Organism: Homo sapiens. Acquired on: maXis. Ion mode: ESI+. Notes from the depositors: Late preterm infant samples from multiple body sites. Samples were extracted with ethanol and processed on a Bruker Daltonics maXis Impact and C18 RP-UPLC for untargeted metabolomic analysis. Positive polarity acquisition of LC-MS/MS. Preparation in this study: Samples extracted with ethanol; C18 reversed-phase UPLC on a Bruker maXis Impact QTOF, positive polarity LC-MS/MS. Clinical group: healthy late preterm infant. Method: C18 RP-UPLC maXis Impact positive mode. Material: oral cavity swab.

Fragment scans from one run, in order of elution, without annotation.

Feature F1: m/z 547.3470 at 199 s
[
338.118  15.66
337.114  77.39
319.114  7.29
285.135  8.97
233.085  11.28
181.053  5.91
177.117  25.90
133.090  100.00
89.063  71.34
87.047  6.90
]

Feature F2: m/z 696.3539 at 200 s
[
696.354  24.99
368.171  50.34
351.144  63.92
329.191  34.11
311.179  24.32
288.142  18.73
260.147  22.62
228.141  27.83
171.118  34.42
159.096  100.00
]

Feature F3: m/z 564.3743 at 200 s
[
547.346  15.55
337.113  23.73
323.154  6.34
319.113  12.51
267.164  14.94
249.118  25.76
177.118  37.52
134.093  6.87
133.090  100.00
89.063  57.08
]

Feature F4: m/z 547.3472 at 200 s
[
545.274  12.43
338.117  26.56
337.114  100.00
319.116  41.31
307.159  14.83
301.102  24.69
267.163  30.69
233.086  11.48
133.090  19.58
89.063  29.61
]

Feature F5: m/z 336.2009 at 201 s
[
166.092  23.12
149.064  6.04
144.126  8.36
143.122  100.00
121.088  5.74
120.084  73.83
105.038  5.93
86.100  71.19
]

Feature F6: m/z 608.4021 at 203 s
[
608.402  7.79
592.380  7.07
591.376  23.60
365.146  6.36
267.164  45.21
221.145  10.20
177.117  41.09
133.090  100.00
89.063  55.37
87.048  5.90
]

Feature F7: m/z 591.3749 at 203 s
[
337.116  4.44
275.096  9.26
267.165  6.11
221.145  5.42
177.116  40.60
134.093  10.58
133.090  100.00
131.073  5.04
89.063  82.52
87.047  6.46
]

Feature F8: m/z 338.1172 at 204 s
[
338.118  74.31
261.108  25.17
215.027  44.29
197.013  28.82
181.055  31.94
166.092  32.44
143.121  100.00
126.060  68.72
120.084  76.73
86.100  83.74
]

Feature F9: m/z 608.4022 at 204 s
[
608.401  6.57
591.375  15.91
365.146  12.56
268.167  13.21
267.164  100.00
221.144  6.27
177.117  34.94
133.090  89.60
89.063  48.36
87.048  5.13
]

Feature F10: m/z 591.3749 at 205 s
[
365.145  14.58
337.116  21.13
319.112  10.53
275.095  25.02
267.162  20.06
181.054  8.85
177.117  32.84
134.092  9.36
133.090  100.00
89.064  80.81
]

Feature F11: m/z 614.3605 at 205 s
[
614.360  100.00
351.186  14.63
320.120  10.97
319.115  97.97
301.104  38.57
285.141  10.31
268.165  8.43
267.166  11.46
263.086  24.02
245.075  11.23
]

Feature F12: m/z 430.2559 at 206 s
[
430.255  9.91
242.145  5.97
217.133  11.93
216.129  100.00
176.097  4.12
159.070  36.45
123.120  18.48
115.043  14.92
102.096  6.04
99.047  5.52
]

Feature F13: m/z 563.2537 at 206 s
[
563.253  6.85
337.114  9.19
320.119  15.78
319.115  100.00
302.107  4.82
301.104  38.82
263.087  26.00
247.100  9.66
245.076  13.77
227.065  4.69
]

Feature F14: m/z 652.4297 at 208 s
[
652.431  10.11
636.406  5.54
635.403  16.42
338.118  20.02
337.114  100.00
221.144  7.46
177.117  34.77
134.094  5.44
133.090  82.71
89.063  41.72
]

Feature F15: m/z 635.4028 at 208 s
[
337.113  17.68
323.156  12.77
321.142  20.46
307.159  7.05
291.125  7.42
221.143  6.36
178.120  6.24
177.117  32.54
133.090  100.00
89.063  69.63
]

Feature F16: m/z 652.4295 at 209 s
[
338.117  16.61
337.114  100.00
177.117  5.99
133.090  13.70
89.063  9.09
]

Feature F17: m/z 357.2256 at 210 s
[
216.129  100.00
202.113  83.74
163.081  34.30
159.069  57.23
145.054  25.76
143.098  46.53
123.120  38.26
115.042  19.45
105.038  24.26
99.048  22.72
]

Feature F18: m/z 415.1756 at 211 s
[
415.175  8.74
281.100  6.29
264.090  10.07
263.087  100.00
246.079  8.26
245.077  92.92
227.066  27.37
209.054  5.98
205.091  5.44
173.065  8.54
]

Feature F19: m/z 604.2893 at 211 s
[
433.186  5.14
417.180  4.13
416.179  21.34
415.176  100.00
281.099  4.01
264.091  5.83
263.088  55.22
245.077  25.27
227.065  6.96
]

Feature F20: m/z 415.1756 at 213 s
[
415.176  7.10
281.099  6.17
264.091  8.77
263.087  100.00
246.080  8.64
245.076  89.26
227.066  28.64
209.055  6.20
]

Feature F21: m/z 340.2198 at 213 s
[
338.121  14.54
245.074  8.26
181.055  13.15
163.080  100.00
162.072  8.36
133.092  9.64
105.037  94.73
102.071  9.14
89.063  23.63
73.032  9.94
]

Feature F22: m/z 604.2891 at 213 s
[
433.188  5.12
416.180  20.41
415.176  100.00
281.099  4.05
264.091  5.74
263.087  65.92
245.077  25.73
227.066  7.56
]

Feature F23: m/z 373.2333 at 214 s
[
211.176  74.17
193.164  71.92
175.153  44.26
151.153  29.10
151.117  14.48
149.137  14.33
137.101  42.80
135.121  100.00
133.105  33.69
109.105  80.22
]

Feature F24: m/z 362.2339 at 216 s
[
177.118  10.53
163.081  54.20
133.090  44.87
124.085  12.51
107.053  17.72
105.037  65.04
102.071  27.56
89.063  100.00
80.059  22.64
73.032  28.37
]

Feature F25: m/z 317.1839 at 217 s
[
187.118  9.37
150.068  8.12
149.065  86.08
147.085  13.02
145.069  5.92
133.069  26.25
108.056  5.80
107.053  100.00
105.038  35.28
]

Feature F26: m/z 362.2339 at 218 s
[
362.239  9.93
346.195  18.52
345.190  71.73
247.114  9.48
233.098  26.49
167.074  12.90
164.084  11.79
163.080  100.00
107.053  10.66
105.037  92.48
]

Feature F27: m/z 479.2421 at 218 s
[
281.160  15.55
267.128  6.85
187.116  36.52
161.101  7.00
149.063  10.80
147.085  14.07
145.070  7.05
133.070  25.68
108.056  8.62
107.053  100.00
]

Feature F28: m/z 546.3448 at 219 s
[
546.345  22.96
433.258  34.13
381.261  15.00
282.190  42.50
268.174  47.75
265.163  20.08
211.150  36.62
183.155  17.05
169.102  100.00
141.107  30.49
]

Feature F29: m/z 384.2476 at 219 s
[
177.117  13.73
149.063  9.11
146.098  10.33
133.090  71.00
124.087  10.73
102.072  16.69
89.063  100.00
87.047  18.87
80.058  18.87
73.032  42.92
]

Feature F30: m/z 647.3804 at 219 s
[
498.271  16.39
403.194  40.94
386.186  14.72
385.184  70.17
337.116  100.00
316.160  36.57
203.072  29.49
201.129  49.10
173.134  35.38
86.100  37.04
]
